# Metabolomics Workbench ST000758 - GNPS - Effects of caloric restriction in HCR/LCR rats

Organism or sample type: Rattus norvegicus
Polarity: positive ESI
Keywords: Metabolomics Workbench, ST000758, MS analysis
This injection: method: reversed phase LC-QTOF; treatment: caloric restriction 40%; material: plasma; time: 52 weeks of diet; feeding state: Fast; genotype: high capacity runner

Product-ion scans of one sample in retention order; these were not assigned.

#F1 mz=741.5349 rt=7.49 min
m/z 135.1191,"1" 147.1163,"1" 161.1323,"1" 301.2157,"2" 302.2197,"3" 303.2353,"1" 319.2228,"3" 320.2289,"2" 337.2329,"5" 338.2438,"2" 355.1860,"1" 369.2046,"1" 369.3508,"24" 370.3546,"35" 371.3578,"10" 372.3636,"5" 373.1969,"4" 670.5684,"4" 688.5696,"6" 706.5805,"15" 724.5717,"1" 741.5404,"100"

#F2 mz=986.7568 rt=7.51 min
m/z 217.1575,"4" 219.1743,"6" 346.1746,"9" 369.3475,"3" 423.3143,"4" 475.3361,"3" 564.3417,"9" 575.5046,"11" 577.5153,"19" 641.4678,"3" 651.4625,"5" 695.4788,"4" 768.5020,"4" 769.6308,"3" 823.6370,"3" 875.6793,"8" 915.6750,"5" 915.7150,"12" 933.7159,"14" 951.7093,"5" 951.7329,"9" 986.7662,"100"

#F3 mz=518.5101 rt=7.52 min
m/z 89.0607,"6" 133.0874,"8" 151.0970,"49" 222.8004,"1" 222.9026,"2" 227.1821,"4" 319.2791,"11" 319.2959,"2" 333.3044,"12" 483.3437,"2" 483.3696,"7" 501.4241,"1" 518.5126,"100"

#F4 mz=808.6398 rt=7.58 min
m/z 88.1139,"39" 184.0731,"13" 258.2748,"4" 262.2526,"14" 264.2688,"10" 369.3543,"23" 517.3747,"6" 535.3757,"4" 535.3987,"4" 575.4948,"4" 577.5250,"9" 603.5359,"5" 610.6007,"12" 625.5117,"15" 628.6078,"52" 646.6066,"10" 748.5646,"6" 749.5122,"25" 773.6096,"6" 773.6351,"6" 790.6592,"100" 791.6221,"4"

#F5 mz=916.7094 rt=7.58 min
m/z 271.1729,"1" 277.2154,"2" 293.2126,"2" 369.3464,"3" 549.4863,"2" 575.5009,"2" 589.4821,"9" 595.4635,"2" 605.4673,"3" 605.4879,"4" 625.4467,"3" 643.4595,"16" 743.5705,"1" 815.6323,"4" 839.5023,"2" 856.5795,"2" 863.7047,"19" 881.6834,"27" 898.7141,"2" 899.6461,"2" 899.6989,"22" 916.7212,"100"

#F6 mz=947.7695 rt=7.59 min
m/z 369.3560,"9" 590.4882,"5" 601.5138,"5" 602.5166,"6" 618.5097,"12" 628.4650,"6" 629.4763,"9" 630.4836,"17" 631.4923,"7" 632.5018,"13" 740.5582,"5" 743.5570,"5" 794.6508,"5" 812.6299,"7" 876.7194,"9" 887.5828,"16" 894.7294,"35" 912.7329,"43" 929.7147,"5" 930.6954,"12" 944.6771,"5" 947.7736,"100"

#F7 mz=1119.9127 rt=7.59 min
m/z 183.1022,"19" 369.3523,"100" 370.3566,"49" 383.3400,"5" 399.2384,"8" 401.1866,"7" 551.4569,"22" 552.4426,"12" 568.4796,"19" 568.5029,"9" 569.4732,"30" 727.5751,"6" 728.6007,"5" 729.5633,"10" 729.6133,"8" 741.5540,"21" 741.6096,"7" 821.6495,"16" 1059.5763,"6" 1102.7157,"5" 1102.7662,"6" 1119.9148,"80"

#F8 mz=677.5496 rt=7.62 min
m/z 135.1171,"1" 147.1168,"2" 149.1320,"1" 161.1312,"2" 175.1499,"2" 203.1793,"3" 229.1955,"1" 243.2128,"2" 259.2456,"2" 287.2672,"1" 291.1964,"3" 309.2066,"6" 367.3353,"3" 369.3510,"44" 383.3293,"60" 505.4443,"2" 645.4996,"1" 659.5248,"2" 659.5479,"2" 677.5460,"100"

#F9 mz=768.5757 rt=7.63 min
m/z 135.1176,"2" 147.1190,"2" 161.1326,"2" 219.2120,"2" 259.2383,"2" 367.3369,"3" 369.3508,"84" 383.3639,"9" 385.3546,"2" 397.3817,"3" 398.3873,"2" 575.4998,"2" 577.5231,"3" 683.5443,"2" 701.5461,"2" 719.5589,"14" 727.3676,"2" 733.5527,"6" 750.5648,"3" 768.5780,"100"

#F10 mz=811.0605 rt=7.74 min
m/z 184.0743,"31" 369.3518,"4" 626.5786,"12" 627.5894,"57" 750.5726,"11" 751.5751,"100" 752.6051,"3" 787.6783,"6" 790.6484,"4" 808.0480,"5" 811.0644,"3"

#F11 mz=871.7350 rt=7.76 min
m/z 184.0731,"12" 811.6575,"2" 813.6804,"100" 871.7306,"17"

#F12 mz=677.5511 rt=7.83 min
m/z 59.0646,"13" 147.1161,"12" 161.1364,"22" 175.1497,"15" 219.2107,"13" 258.2236,"10" 273.2610,"20" 290.2107,"23" 291.1974,"38" 295.2255,"40" 308.2224,"100" 309.2286,"88" 367.3406,"17" 369.3462,"95" 369.3618,"63" 370.3542,"37" 371.3726,"15" 383.3274,"86" 383.3698,"27" 579.5454,"16" 659.5109,"19" 659.5580,"35"

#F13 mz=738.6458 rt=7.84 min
m/z 135.1170,"2" 147.1170,"3" 161.1326,"4" 175.1479,"2" 243.2104,"3" 299.2004,"2" 317.2108,"10" 335.2214,"12" 369.3513,"100" 370.3541,"2" 685.5515,"4" 703.5626,"10"

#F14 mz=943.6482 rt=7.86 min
m/z 163.1115,"3" 217.1584,"4" 219.1741,"75" 320.1247,"4" 346.1760,"5" 362.1710,"7" 363.1794,"4" 476.1463,"3" 525.2886,"3" 532.2059,"3" 564.3365,"16" 576.5114,"4" 581.3458,"4" 632.3309,"5" 688.3937,"5" 742.4413,"4" 743.4498,"10" 782.5088,"7" 799.5090,"34" 826.5352,"11" 890.6968,"3" 943.6474,"100"

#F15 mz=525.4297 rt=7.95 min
m/z 184.0731,"22" 233.2288,"6" 243.2093,"6" 369.3523,"100" 508.5125,"4" 508.5284,"9"

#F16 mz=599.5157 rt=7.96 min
m/z 59.0642,"15" 231.0908,"6" 397.3688,"1" 397.3913,"1" 398.4020,"10" 564.5138,"1" 599.5104,"100"

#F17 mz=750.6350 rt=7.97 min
m/z 88.1144,"4" 135.1172,"3" 301.2192,"3" 315.1941,"4" 369.3520,"100" 381.3578,"4" 383.3665,"21" 396.3721,"4" 397.3737,"3" 451.3417,"3" 453.3566,"13" 477.3557,"25" 479.3715,"4" 575.5018,"14" 603.5456,"3" 690.5394,"5" 690.5663,"5" 697.5823,"4" 727.5595,"14" 732.6156,"3" 733.4947,"5" 733.5826,"8"

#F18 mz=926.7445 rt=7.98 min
m/z 277.2183,"4" 313.2719,"3" 339.2988,"3" 369.3597,"2" 515.3749,"2" 573.4775,"3" 575.5030,"17" 589.4829,"13" 597.4843,"7" 611.4680,"4" 613.4763,"2" 615.4929,"4" 617.4635,"2" 627.4470,"2" 635.4454,"2" 635.4720,"3" 873.6890,"20" 873.7216,"6" 891.7062,"46" 909.7019,"11" 909.7338,"8" 926.7325,"100"

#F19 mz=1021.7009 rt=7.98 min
m/z 219.1727,"2" 365.2488,"5" 494.2664,"8" 550.3266,"61" 768.4662,"3" 768.4967,"13" 836.4738,"2" 948.6025,"3" 986.6573,"19" 1004.6739,"100" 1021.6995,"9"

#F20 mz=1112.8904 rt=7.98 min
m/z 301.2170,"5" 319.2264,"4" 367.3357,"3" 369.3514,"88" 535.4515,"3" 537.4282,"7" 587.4829,"3" 669.5566,"23" 687.5701,"24" 722.6058,"100" 1112.8796,"15"

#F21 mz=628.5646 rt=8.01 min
m/z 88.1137,"50" 135.1199,"4" 161.1281,"1" 355.0667,"6" 369.3543,"8" 370.3505,"4" 371.1106,"8" 371.3765,"2" 397.3941,"6" 628.5647,"100"

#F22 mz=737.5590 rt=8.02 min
m/z 135.1160,"3" 147.1165,"3" 161.1322,"4" 175.1485,"3" 287.2688,"2" 315.1949,"5" 316.1988,"3" 333.2060,"8" 334.2078,"6" 351.2145,"20" 352.2209,"12" 369.2091,"21" 369.3517,"86" 370.2906,"2" 370.3539,"100" 383.3672,"3" 384.3700,"3" 437.3264,"2" 578.5303,"2" 684.5485,"3" 702.5513,"17" 720.5620,"28"

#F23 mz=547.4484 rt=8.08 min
m/z 81.0731,"3" 89.0614,"4" 119.0880,"2" 133.0880,"2" 135.1147,"2" 151.0975,"15" 152.0981,"6" 161.1342,"3" 179.1105,"5" 193.1179,"3" 205.1959,"2" 243.2095,"2" 247.2519,"3" 259.1648,"5" 285.2596,"2" 348.3006,"2" 369.3319,"2" 369.3543,"23" 447.3882,"1" 530.2861,"2" 530.3703,"8" 547.4531,"100"

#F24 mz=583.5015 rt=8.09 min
m/z 149.1363,"2" 205.1944,"5" 219.1703,"21" 219.2067,"2" 246.2321,"3" 257.2249,"3" 282.2768,"8" 287.2727,"6" 310.3091,"4" 369.3534,"100" 370.3585,"30" 523.4453,"15" 548.5450,"24" 565.3967,"4" 566.5439,"15" 583.4960,"33"

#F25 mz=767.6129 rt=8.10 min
m/z 88.1151,"5" 147.1156,"4" 161.1321,"7" 175.1495,"5" 243.2048,"6" 317.2092,"8" 335.2230,"12" 336.2204,"10" 363.1440,"5" 369.3548,"25" 370.3522,"20" 384.3740,"9" 397.3832,"61" 398.3867,"100" 399.2193,"12" 580.5329,"5" 714.6020,"7" 718.5470,"11" 726.5500,"5" 732.5852,"12" 732.6124,"8" 750.6034,"14"

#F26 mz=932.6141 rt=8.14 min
m/z 199.0758,"3" 219.1740,"22" 255.1389,"11" 311.2015,"7" 595.4717,"8" 603.5390,"2" 613.4777,"3" 617.5078,"2" 764.4300,"4" 820.4892,"9" 876.5505,"17" 879.7417,"100" 897.7526,"13" 915.7104,"2" 932.6159,"27"

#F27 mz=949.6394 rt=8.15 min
m/z 199.0752,"2" 203.1439,"1" 219.1745,"22" 255.1379,"8" 311.2010,"6" 367.2663,"1" 369.3545,"1" 602.3167,"1" 658.3901,"1" 708.3642,"1" 714.4491,"1" 764.4249,"5" 820.4852,"9" 876.5496,"16" 889.6078,"1" 896.7675,"1" 914.7401,"1" 931.7161,"1" 932.6133,"14" 949.6407,"100"

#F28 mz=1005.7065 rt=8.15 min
m/z 199.0758,"3" 219.1740,"21" 255.1381,"19" 311.2010,"30" 367.2628,"5" 423.3257,"4" 602.3251,"1" 658.3878,"1" 714.4485,"2" 764.4231,"5" 820.4891,"12" 876.5514,"28" 932.6122,"51" 952.7444,"1" 988.6733,"10" 1002.4654,"1" 1005.7017,"100"

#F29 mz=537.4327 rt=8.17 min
m/z 81.0715,"2" 133.0969,"3" 135.1180,"2" 147.1238,"2" 151.0798,"2" 161.1311,"4" 243.2108,"4" 257.2265,"2" 282.0527,"2" 369.3533,"100" 370.3685,"2" 371.3642,"4" 520.5139,"2" 537.4259,"17"

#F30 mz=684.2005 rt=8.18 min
m/z 73.0492,"1" 149.0439,"1" 207.0348,"1" 221.0828,"4" 225.0461,"1" 266.9983,"2" 281.0522,"2" 315.1935,"1" 316.1909,"1" 324.9838,"1" 341.0184,"13" 355.0689,"9" 359.0260,"2" 369.3512,"3" 370.3542,"1" 383.3678,"3" 384.3695,"2" 400.9800,"2" 429.0874,"22" 445.1238,"1" 475.0091,"1" 684.2019,"100"
